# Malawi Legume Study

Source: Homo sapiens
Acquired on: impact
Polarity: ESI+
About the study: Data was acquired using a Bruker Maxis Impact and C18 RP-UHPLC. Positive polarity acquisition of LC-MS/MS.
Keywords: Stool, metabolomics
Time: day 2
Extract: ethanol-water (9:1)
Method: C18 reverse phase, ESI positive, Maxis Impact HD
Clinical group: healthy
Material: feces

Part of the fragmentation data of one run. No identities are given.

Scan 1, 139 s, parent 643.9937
202.9620/53.2%;344.8709/53.2%;376.9654/55.3%
389.0428/53.2%;396.9701/68.1%;398.0907/78.7%
432.9950/55.3%;434.3235/66.0%;443.6576/57.4%
481.0226/55.3%;494.4890/63.8%;498.0004/55.3%
501.9320/70.2%;514.0557/59.6%;524.9071/53.2%
549.1035/72.3%;623.0316/63.8%;641.0038/100.0%

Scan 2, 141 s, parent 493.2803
127.0923/9.6%;169.0617/8.2%;169.1334/8.0%
190.9561/7.7%;206.9250/7.1%;251.0625/21.4%
265.0838/13.7%;286.1102/12.6%;304.9799/7.4%
313.1401/9.9%;350.1415/9.1%;355.1262/9.3%
377.1893/9.3%;390.9351/7.4%;391.0344/7.4%
448.0293/8.0%;451.2402/12.1%;493.2850/100.0%

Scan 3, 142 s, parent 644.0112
140.0642/4.7%;184.9913/4.9%;186.0822/6.3%
215.1339/5.8%;243.0582/5.2%;247.9426/4.9%
252.9195/5.6%;274.1016/6.7%;317.8859/5.1%
368.1286/5.8%;424.1068/6.0%;495.3109/6.1%
554.0743/5.6%;563.6408/5.4%;582.0928/6.0%
613.2165/5.2%;641.0070/14.5%;644.0144/100.0%

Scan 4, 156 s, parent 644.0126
130.0875/9.2%;140.0682/8.7%;154.0903/7.3%
243.8430/7.0%;263.0534/8.1%;264.9364/8.4%
308.1210/11.5%;325.1847/7.0%;342.8479/7.0%
384.1899/7.8%;492.8241/7.5%;518.8818/9.2%
520.0674/7.3%;530.1564/11.5%;538.8904/8.9%
576.7601/9.5%;600.1541/11.5%;644.0068/100.0%

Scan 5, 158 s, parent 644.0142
266.9899/5.3%;276.9753/7.9%;278.9043/12.9%
333.1128/7.4%;390.1771/7.9%;404.9129/5.8%
404.9372/6.5%;404.9619/9.5%;445.3918/7.4%
492.0839/6.0%;498.4805/6.5%;540.2150/5.8%
556.0768/6.9%;597.1295/5.5%;640.3587/9.5%
641.0064/11.1%;641.5204/6.9%;644.0151/100.0%

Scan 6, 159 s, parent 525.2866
126.0542/4.7%;129.1024/7.4%;201.0515/5.7%
240.1138/5.1%;324.7399/4.9%;329.0036/4.7%
337.0335/5.1%;349.2374/5.1%;361.1509/7.0%
361.8732/4.7%;372.6981/5.5%;385.4133/5.5%
400.0019/5.1%;414.0640/9.7%;478.9512/9.3%
517.2889/7.8%;522.3204/8.9%;525.2874/100.0%

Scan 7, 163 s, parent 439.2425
119.0483/12.2%;147.0430/96.3%;148.0443/15.6%
168.9088/6.0%;178.0620/7.4%;204.1007/59.5%
205.0984/5.8%;218.1196/7.2%;221.1293/7.6%
260.8785/6.2%;266.0741/6.5%;274.1893/7.9%
275.1774/29.5%;292.2020/100.0%;293.2053/20.9%
420.0255/6.0%;421.2140/7.6%;439.2386/64.3%

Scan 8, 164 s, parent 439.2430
101.0738/5.6%;119.0491/14.6%;120.0867/5.5%
146.1586/5.8%;147.0445/100.0%;148.0439/9.0%
201.0547/11.7%;204.1032/49.0%;205.1027/9.5%
221.1281/13.0%;274.1913/9.1%;275.1754/22.1%
281.0881/5.8%;292.2014/75.8%;293.2066/27.9%
323.1006/6.0%;422.1617/7.8%;439.2401/40.8%

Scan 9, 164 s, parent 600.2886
147.0402/19.6%;204.1017/17.4%;216.1169/11.3%
221.0416/8.8%;234.1292/18.5%;275.1758/11.6%
358.0439/9.1%;370.2078/11.3%;421.2149/14.4%
421.4960/9.7%;436.2378/8.8%;516.2490/9.7%
517.2413/9.1%;546.2418/16.0%;564.2770/9.9%
565.1941/13.8%;585.6118/10.8%;600.2891/100.0%

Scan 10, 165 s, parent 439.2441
90.9758/7.8%;119.0487/33.7%;147.0449/100.0%
148.0525/17.2%;201.0524/11.3%;204.1026/57.2%
204.1956/8.3%;256.0625/8.5%;257.0757/8.9%
275.1729/27.2%;281.0817/13.0%;291.0496/7.4%
292.2004/73.4%;293.2058/10.4%;308.0955/8.9%
361.0651/7.0%;416.0870/8.5%;439.2443/35.0%

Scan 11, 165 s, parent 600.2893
147.0442/26.1%;180.0961/14.7%;198.1195/12.3%
204.0971/18.2%;205.1063/12.7%;216.1305/7.9%
217.1254/8.3%;273.1671/9.9%;275.1721/15.1%
313.0765/8.3%;318.8159/9.4%;455.4375/7.7%
479.4329/7.7%;516.2631/8.6%;583.2851/9.6%
597.3224/11.6%;598.3766/8.6%;600.2939/100.0%

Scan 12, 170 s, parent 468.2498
117.0295/5.7%;119.0514/9.1%;145.0274/8.9%
147.0447/8.1%;148.0469/5.8%;177.0545/38.9%
178.0552/10.8%;192.2055/5.2%;204.0983/9.1%
234.1147/6.4%;272.9604/5.2%;275.1794/13.6%
292.2035/15.9%;305.1884/6.4%;322.2132/22.1%
381.9908/5.7%;451.2358/6.2%;468.2508/100.0%

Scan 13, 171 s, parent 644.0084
193.0838/7.0%;211.1113/7.6%;248.1088/8.6%
310.2027/7.8%;330.9554/7.0%;392.0793/7.0%
394.4037/7.0%;432.0190/7.0%;440.4664/8.6%
460.1533/8.1%;462.9483/7.0%;487.6874/7.8%
510.3095/7.6%;575.6125/7.0%;584.9048/7.8%
587.9915/9.2%;641.5154/7.6%;644.0154/100.0%

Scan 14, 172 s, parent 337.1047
86.0994/7.8%;120.0794/3.9%;124.9991/3.8%
136.0657/8.2%;140.0694/5.1%;209.1030/3.6%
219.0323/6.7%;249.0983/4.2%;255.0700/5.2%
261.1036/4.6%;273.0751/3.9%;274.1102/3.4%
294.1525/4.6%;311.0215/5.4%;317.1007/4.2%
331.2057/3.6%;335.2290/3.8%;337.1050/100.0%

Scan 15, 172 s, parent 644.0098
241.0471/6.9%;335.9820/6.7%;337.1176/6.9%
346.0641/8.4%;352.0441/7.4%;398.9205/6.4%
467.9749/8.4%;485.7370/7.4%;490.9163/7.9%
556.4379/8.9%;577.5446/8.1%;593.6358/8.1%
597.4085/7.9%;599.6606/9.6%;601.9990/7.7%
612.4871/8.4%;641.0092/11.6%;644.0118/100.0%

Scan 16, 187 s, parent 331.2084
86.0977/5.9%;143.9966/5.7%;145.1009/5.0%
148.0511/6.8%;149.0581/55.8%;159.0958/5.4%
160.1402/5.0%;250.1134/8.1%;255.1227/4.8%
259.0060/6.1%;283.0760/6.1%;285.9371/7.2%
293.0360/6.5%;300.1942/6.8%;308.0552/6.5%
316.0047/5.9%;329.1866/18.7%;331.2101/100.0%

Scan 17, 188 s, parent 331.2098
85.0233/3.1%;131.0025/3.4%;140.0708/3.6%
149.0616/15.7%;165.0382/3.4%;168.9803/3.0%
211.9200/3.0%;226.1342/2.8%;241.1659/3.5%
249.0336/2.9%;252.9754/3.4%;269.1965/2.8%
273.9319/3.4%;294.1105/3.4%;308.9001/3.4%
329.2004/15.4%;329.6584/3.1%;331.2089/100.0%

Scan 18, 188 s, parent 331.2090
81.0689/1.8%;148.0416/1.7%;149.0590/9.4%
239.0820/2.3%;253.1389/2.0%;268.2701/1.9%
270.2003/1.8%;272.0017/1.9%;272.9644/1.7%
280.1697/2.9%;281.9193/2.1%;290.1047/2.0%
293.0558/2.3%;296.2497/2.0%;308.9651/1.9%
329.0984/1.7%;329.1882/10.2%;331.2082/100.0%

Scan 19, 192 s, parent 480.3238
110.0742/9.4%;141.0097/8.4%;176.9393/9.1%
182.9271/9.7%;183.1141/17.5%;197.1284/12.3%
204.0972/8.4%;220.1039/9.7%;295.9375/13.3%
327.2448/9.7%;344.8697/8.4%;354.1454/11.3%
358.1891/9.1%;384.6754/11.0%;444.9886/8.4%
457.9062/10.0%;462.3191/8.7%;480.3254/100.0%

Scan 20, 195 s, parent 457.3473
136.0582/7.9%;155.0796/9.0%;156.0890/7.7%
179.0144/11.8%;192.0962/7.9%;257.7166/7.4%
269.0817/9.7%;309.0594/10.0%;335.2269/9.0%
372.9809/8.5%;400.1761/9.2%;415.0499/7.9%
428.2383/6.9%;433.1407/10.5%;436.8639/8.2%
445.4874/8.2%;455.0250/7.2%;457.3441/100.0%

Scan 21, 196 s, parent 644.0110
163.0576/9.6%;182.0528/10.9%;192.8743/9.3%
223.9688/11.2%;225.0928/9.0%;227.1032/13.8%
248.9866/9.3%;256.9730/9.6%;273.9928/9.0%
367.9135/16.3%;370.3099/10.3%;447.2459/11.2%
519.0049/10.9%;520.0614/9.0%;553.9584/11.5%
562.9361/10.3%;603.0659/9.3%;644.0066/100.0%

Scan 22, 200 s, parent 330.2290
90.0538/5.8%;122.0636/5.4%;145.1059/7.7%
149.0580/12.0%;187.9310/6.8%;191.1031/5.8%
216.1015/5.6%;221.0470/6.2%;231.1798/5.8%
233.1197/6.8%;265.2560/4.8%;282.9116/7.1%
295.1680/6.0%;299.0257/9.8%;310.0569/5.2%
312.2943/6.4%;327.0542/6.2%;330.2285/100.0%

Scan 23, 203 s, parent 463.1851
126.0210/6.3%;208.1647/6.8%;223.1509/10.4%
256.9185/6.3%;265.1096/7.5%;299.3286/6.3%
323.9370/6.3%;333.0752/7.0%;340.1039/11.1%
343.1716/7.7%;347.8962/11.4%;354.1129/9.9%
377.0168/7.0%;405.2417/8.2%;419.4642/6.5%
426.4984/8.7%;428.8912/6.5%;463.1846/100.0%

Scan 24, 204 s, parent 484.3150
100.0837/48.2%;130.0388/57.2%;132.0950/57.2%
166.0099/46.4%;166.0307/46.4%;178.9992/50.0%
206.0518/46.4%;293.2078/100.0%;308.0416/50.0%
308.1812/46.4%;373.2508/55.4%;411.3061/48.2%
420.2804/64.3%;428.0290/53.6%;445.4480/57.2%
465.2316/50.0%;468.9633/85.7%;481.2808/51.8%

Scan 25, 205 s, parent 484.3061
167.0213/5.5%;188.1483/5.3%;199.0706/5.0%
211.1473/5.0%;217.0641/5.5%;220.0169/5.3%
232.9846/8.1%;259.1741/5.8%;378.2022/9.3%
383.7617/5.1%;402.0179/5.1%;418.0590/5.1%
455.9883/5.8%;466.2975/9.4%;467.3038/8.7%
468.3366/5.3%;482.2932/16.1%;484.3042/100.0%

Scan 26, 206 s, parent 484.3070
83.0421/7.6%;108.9851/7.3%;168.1009/7.6%
194.1207/9.2%;299.2633/7.3%;311.1092/11.1%
330.9912/8.7%;344.9231/8.2%;367.2343/11.1%
367.9657/9.0%;398.8001/8.7%;416.2522/7.6%
429.7355/10.1%;429.9847/8.2%;438.8382/7.3%
466.2946/13.9%;482.2770/13.9%;484.3044/100.0%

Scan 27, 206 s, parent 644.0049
161.0939/7.8%;167.0727/7.8%;202.0197/7.5%
203.1011/7.8%;287.3124/9.6%;325.1260/8.7%
347.9689/7.5%;407.9635/7.5%;458.3081/9.6%
465.0164/9.6%;476.9581/8.4%;482.7476/7.5%
510.3419/7.5%;520.2090/7.5%;555.6699/9.9%
577.8027/9.3%;640.9969/18.6%;644.0095/100.0%

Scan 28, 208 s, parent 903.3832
168.9033/8.3%;276.9355/8.9%;325.0944/8.3%
326.0806/8.1%;350.9267/8.6%;445.1171/10.3%
463.1863/100.0%;464.1886/29.4%;465.1884/11.1%
505.8895/10.3%;518.8535/9.4%;523.7413/8.3%
532.6409/8.3%;551.5416/8.9%;721.7635/7.8%
744.8030/9.2%;830.7543/8.6%;865.8251/8.9%

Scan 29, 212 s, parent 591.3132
136.9220/10.4%;172.8997/7.4%;191.0745/7.4%
322.0961/7.1%;336.8862/8.1%;337.1065/8.1%
337.9305/8.4%;341.1530/7.6%;343.1667/100.0%
421.2520/7.4%;462.4716/7.6%;465.2379/7.1%
467.2400/8.9%;478.2379/7.6%;501.0026/8.1%
523.6557/8.4%;558.2130/7.1%;591.3132/41.0%

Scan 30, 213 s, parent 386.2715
159.1103/5.8%;167.0179/5.6%;168.0868/6.2%
196.1196/6.0%;210.1337/11.9%;251.0748/6.0%
255.0745/6.8%;270.9666/5.4%;274.0790/6.2%
279.1563/6.6%;313.2088/5.8%;327.1402/6.0%
360.9890/7.6%;367.2685/12.3%;368.2577/9.1%
369.2440/9.5%;377.8047/8.5%;386.2674/100.0%

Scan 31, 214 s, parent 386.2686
82.0670/5.3%;109.0998/4.9%;139.1208/6.1%
146.0330/4.6%;173.1374/9.9%;215.0094/7.2%
233.1596/6.3%;309.1606/7.0%;309.2189/4.9%
327.0612/6.5%;327.9550/7.8%;334.1919/5.5%
338.9014/5.7%;368.2039/5.7%;368.2635/8.7%
369.2533/6.5%;383.3447/4.9%;386.2671/100.0%

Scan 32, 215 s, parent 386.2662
117.0901/4.6%;119.0833/2.3%;120.0818/3.0%
133.1085/3.9%;156.0766/2.4%;172.1123/6.0%
175.1329/2.8%;181.0963/2.6%;210.1418/2.6%
252.9675/2.4%;273.9306/2.5%;311.1980/5.0%
316.0607/2.7%;318.3315/2.9%;346.1062/2.8%
358.1064/2.8%;368.2554/5.5%;386.2670/100.0%

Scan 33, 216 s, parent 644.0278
122.0244/83.8%;183.1529/97.3%;184.0571/86.5%
224.0658/75.7%;288.9617/89.2%;303.0007/83.8%
361.0871/78.4%;379.9438/81.1%;419.0425/81.1%
424.0148/97.3%;434.0414/78.4%;441.3958/89.2%
479.4954/81.1%;480.9557/89.2%;499.8362/100.0%
527.0319/75.7%;602.0171/81.1%;640.0222/83.8%

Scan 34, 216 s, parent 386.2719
155.0825/5.9%;165.0647/5.8%;183.1138/6.6%
187.1129/5.8%;197.1313/5.8%;198.1396/5.4%
199.0391/5.4%;200.0802/5.1%;210.1378/5.9%
224.9759/5.1%;226.1665/5.8%;245.0791/7.1%
311.2007/15.3%;345.1884/6.6%;353.2478/15.1%
368.2610/7.6%;371.2505/7.2%;386.2684/100.0%

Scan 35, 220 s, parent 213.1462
81.0215/10.7%;116.9948/5.8%;123.0801/5.5%
138.1057/9.8%;141.0821/5.5%;143.9977/6.6%
146.0310/8.4%;162.0058/13.0%;177.1263/5.2%
189.0431/6.1%;196.9091/8.1%;197.0602/8.4%
197.0828/9.5%;204.9102/4.9%;207.0074/6.1%
213.1458/100.0%

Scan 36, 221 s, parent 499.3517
99.0459/12.8%;159.1193/12.2%;163.0602/20.3%
249.1354/10.0%;250.9508/10.6%;273.2311/10.3%
337.8307/8.4%;350.9958/10.0%;382.9565/8.4%
391.0108/8.4%;415.9792/10.0%;422.0940/11.6%
425.0601/9.4%;425.9938/9.7%;479.0634/9.1%
482.1945/9.7%;492.2202/13.4%;499.3549/100.0%

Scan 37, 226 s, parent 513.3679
140.9150/10.7%;159.1157/12.7%;227.1260/10.4%
228.9228/12.4%;230.1052/11.0%;262.1987/9.4%
302.0093/9.4%;349.1357/10.0%;379.2729/9.7%
443.4329/15.4%;461.5272/12.0%;466.0582/15.4%
467.5237/12.4%;471.0848/14.4%;472.8143/9.7%
480.7350/11.0%;486.4842/9.4%;513.3687/100.0%

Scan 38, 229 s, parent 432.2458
134.0511/7.7%;138.1293/6.8%;150.9743/6.4%
227.1161/12.8%;258.1207/9.8%;276.9740/7.2%
293.2129/15.5%;304.1179/9.6%;353.1464/6.8%
368.2343/7.4%;382.3142/7.4%;389.6503/6.8%
393.1536/6.6%;403.0112/7.0%;414.2221/12.3%
415.2449/9.6%;419.5053/6.6%;432.2452/100.0%

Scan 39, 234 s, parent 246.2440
88.0777/4.8%;143.0745/6.8%;148.1140/5.6%
150.0680/5.6%;159.0082/5.3%;179.0288/4.8%
180.9850/4.1%;194.9064/6.3%;199.1462/3.9%
202.2200/9.4%;228.9273/9.0%;246.2422/100.0%

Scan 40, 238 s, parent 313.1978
85.0289/10.9%;93.9022/7.5%;105.0295/11.4%
149.0567/49.5%;157.0505/7.0%;194.1326/12.1%
212.1263/7.3%;245.1248/6.8%;255.1602/9.9%
267.0050/6.3%;271.1443/6.8%;284.1386/6.3%
288.9270/8.0%;303.3080/7.8%;304.1714/7.3%
309.9877/6.8%;311.1854/8.0%;313.1997/100.0%

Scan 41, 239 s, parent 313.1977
81.0719/9.7%;85.0276/15.9%;97.0440/8.4%
112.0838/7.8%;123.0056/8.4%;149.0600/65.8%
150.0618/11.9%;189.0547/7.0%;237.1099/7.3%
238.9194/6.5%;253.1182/7.6%;254.1151/7.3%
255.2451/8.1%;271.1425/12.1%;277.1107/8.1%
291.0332/8.4%;293.1264/12.4%;313.2017/100.0%

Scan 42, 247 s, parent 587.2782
171.0050/14.1%;183.9844/12.2%;211.1225/12.8%
269.1269/12.5%;316.2938/13.8%;331.1707/14.8%
343.1718/100.0%;344.1725/26.0%;363.0813/12.5%
392.2018/13.5%;404.1975/12.5%;462.1917/13.2%
464.2161/20.1%;465.2151/21.7%;466.2357/24.3%
472.0024/10.9%;583.9759/11.8%;587.2766/32.2%

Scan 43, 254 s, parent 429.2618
81.0709/1.4%;84.0795/1.1%;217.9676/1.0%
241.1567/1.9%;269.1001/1.3%;293.2104/1.0%
335.2411/1.2%;353.2408/4.0%;356.1234/1.0%
371.2593/3.7%;372.2648/2.3%;404.3085/1.1%
409.2418/1.3%;417.7474/4.3%;426.2529/1.6%
426.7567/3.8%;427.2533/6.2%;429.2614/100.0%

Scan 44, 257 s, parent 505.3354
96.9221/5.0%;140.0670/7.8%;167.0265/5.0%
248.9269/7.2%;272.1404/5.0%;286.0958/6.2%
291.1668/5.2%;356.9593/7.4%;405.7069/5.0%
406.4064/5.0%;424.0098/7.2%;425.0211/6.2%
454.0225/8.0%;486.9637/5.8%;488.0490/5.8%
497.1640/5.2%;503.3244/11.3%;505.3398/100.0%

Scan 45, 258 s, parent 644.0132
185.1445/8.2%;315.0537/7.3%;355.3086/6.2%
374.0499/6.9%;375.3008/7.3%;417.3510/8.2%
426.6636/6.0%;469.1179/9.1%;470.2521/6.2%
471.0180/6.2%;506.5515/6.5%;520.6315/6.5%
525.8203/7.1%;547.3357/6.5%;563.9567/6.0%
568.2713/6.9%;619.9972/7.3%;644.0148/100.0%

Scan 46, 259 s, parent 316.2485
85.0287/18.3%;107.0678/4.3%;112.9880/4.9%
136.0060/4.5%;148.9084/4.0%;149.0232/5.4%
149.0597/31.5%;150.0621/14.3%;165.0510/6.0%
180.0989/6.3%;211.1104/4.3%;257.1675/7.4%
285.1432/8.0%;302.0356/5.8%;303.0258/5.2%
307.1064/4.3%;314.2199/5.6%;316.2505/100.0%

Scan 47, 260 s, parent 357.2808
83.0816/9.2%;95.0856/13.1%;119.0884/8.9%
121.0993/23.2%;149.1019/14.9%;149.1207/8.9%
159.9964/11.6%;175.1461/15.5%;180.1050/8.9%
247.1681/12.2%;275.9110/9.8%;281.0980/9.2%
288.9333/11.6%;301.0254/10.1%;309.0175/8.9%
312.8976/9.2%;355.2696/22.6%;357.2782/100.0%

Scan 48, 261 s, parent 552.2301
146.1110/7.8%;163.1432/9.0%;177.0556/7.4%
395.2219/21.8%;396.2277/8.1%;413.2370/53.4%
431.2511/24.9%;449.2552/18.8%;493.1944/25.8%
494.1967/21.1%;511.1992/24.7%;512.2088/17.5%
529.2168/100.0%;530.2198/28.9%;530.9941/8.1%
531.2186/12.6%;532.2459/9.4%;547.2374/9.0%

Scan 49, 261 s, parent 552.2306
163.1467/7.7%;175.1473/6.4%;177.1358/7.9%
395.2224/25.5%;396.2309/11.0%;413.2344/28.0%
414.2316/7.7%;429.2075/8.2%;431.2435/21.9%
432.2569/8.6%;437.2597/6.7%;465.1487/6.6%
493.1942/16.3%;511.1989/22.2%;512.2017/17.1%
529.2144/100.0%;530.2181/20.2%;552.2303/5.9%

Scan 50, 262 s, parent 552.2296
133.1025/5.0%;257.0849/5.0%;269.1093/12.9%
395.2263/18.3%;396.2279/8.1%;413.2383/35.4%
414.2412/11.7%;431.2479/24.4%;449.2587/8.8%
493.1926/17.8%;511.2011/24.7%;512.2126/15.3%
519.3743/5.6%;529.1353/5.8%;529.2181/100.0%
530.1731/5.6%;530.2217/25.0%;531.2148/12.3%

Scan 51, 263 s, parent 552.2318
269.1089/5.7%;395.2242/16.7%;396.2213/9.8%
404.0471/5.8%;413.2358/17.7%;414.2370/7.5%
431.2468/22.0%;432.2571/5.8%;493.1949/18.2%
511.2078/30.1%;511.5958/5.2%;512.2024/13.5%
513.2042/9.1%;529.2128/100.0%;530.2233/31.7%
531.2166/14.4%;547.2203/6.9%;549.2966/8.4%

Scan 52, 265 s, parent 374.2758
107.0862/15.4%;109.1002/15.7%;119.0836/25.7%
131.0859/12.9%;136.1236/12.9%;147.1181/19.3%
159.1173/21.8%;185.1288/15.4%;187.1463/16.1%
193.1220/13.6%;199.1519/16.8%;215.8990/13.6%
262.1288/13.9%;337.2562/32.9%;355.2621/100.0%
356.2682/51.8%;357.2834/35.0%;374.2776/26.1%

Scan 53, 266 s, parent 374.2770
97.0985/9.9%;135.1175/13.6%;159.1192/12.1%
199.1521/13.9%;260.1801/11.8%;291.2076/10.8%
319.2369/13.3%;337.2542/21.4%;342.1573/12.4%
348.0156/11.5%;354.2482/21.7%;355.2600/100.0%
356.2673/12.4%;357.2735/19.8%;358.2908/12.4%
367.7612/15.5%;372.2274/15.8%;372.2563/14.9%

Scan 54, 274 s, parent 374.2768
145.1006/2.1%;159.1162/2.9%;199.1473/2.5%
213.1637/2.9%;227.1428/2.2%;227.1787/2.3%
239.1793/2.2%;245.1527/8.5%;247.1680/1.6%
254.2026/2.0%;273.1847/2.3%;319.2410/2.7%
337.2514/6.0%;338.2545/2.0%;355.2628/100.0%
356.2661/32.5%;357.2699/3.7%;374.2767/9.6%

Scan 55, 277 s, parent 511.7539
135.1190/3.2%;201.0077/3.8%;203.0192/3.6%
261.0283/4.3%;279.0383/8.4%;293.0188/4.8%
335.0306/5.9%;425.0959/5.9%;481.0856/12.1%
491.2404/8.6%;491.7429/8.1%;499.0988/4.7%
500.2452/100.0%;500.7483/56.1%;501.2504/15.2%
501.7472/3.9%;502.2525/4.3%;511.7562/10.7%

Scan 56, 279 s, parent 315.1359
138.0912/11.1%;146.0770/8.6%;149.0571/33.5%
178.0524/9.1%;180.0316/7.5%;180.1019/100.0%
206.1356/8.9%;222.0428/19.4%;240.0505/9.4%
242.0713/10.0%;243.2172/8.0%;247.1654/9.4%
258.0625/18.0%;301.1524/29.4%;302.1482/11.6%
303.1670/15.2%;304.1783/7.8%;313.1942/15.2%

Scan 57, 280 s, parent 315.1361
85.0281/24.8%;122.0605/14.5%;124.0742/21.4%
149.0591/63.1%;150.0624/15.9%;180.1019/100.0%
186.0899/13.5%;214.0727/14.1%;222.0348/10.0%
240.0575/39.6%;241.0543/11.4%;242.0694/15.5%
257.0264/11.4%;257.1146/10.3%;258.0647/30.0%
286.1218/9.7%;301.1551/30.3%;303.1779/28.3%

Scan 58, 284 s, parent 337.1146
85.0250/25.3%;126.0591/30.8%;127.0346/28.6%
134.0284/25.3%;138.0913/26.4%;145.0622/25.3%
180.1013/64.8%;221.1307/33.0%;234.0783/25.3%
267.0430/47.3%;277.0869/44.0%;306.1581/31.9%
316.1885/29.7%;320.1825/67.0%;321.1355/26.4%
329.6762/30.8%;335.1678/26.4%;335.2727/100.0%

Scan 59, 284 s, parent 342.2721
85.0348/47.9%;85.0595/39.6%;97.0995/29.2%
120.0824/29.2%;123.0622/27.1%;164.0757/28.1%
176.8942/45.8%;197.0182/27.1%;197.1252/26.0%
236.1115/24.0%;240.2299/100.0%;249.0907/27.1%
274.9220/31.3%;290.9319/25.0%;301.0204/32.3%
319.0318/38.6%;327.1727/31.3%;335.8810/28.1%

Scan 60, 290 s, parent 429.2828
115.0772/7.9%;157.0280/8.1%;185.1428/8.9%
208.9663/7.6%;215.1870/9.7%;223.1489/6.8%
241.2549/9.4%;275.1424/8.1%;303.1940/8.6%
315.1149/7.1%;354.0692/8.6%;357.9841/7.3%
376.0116/7.3%;383.1039/13.4%;385.3541/9.2%
413.3029/27.8%;421.9100/8.1%;429.2828/100.0%
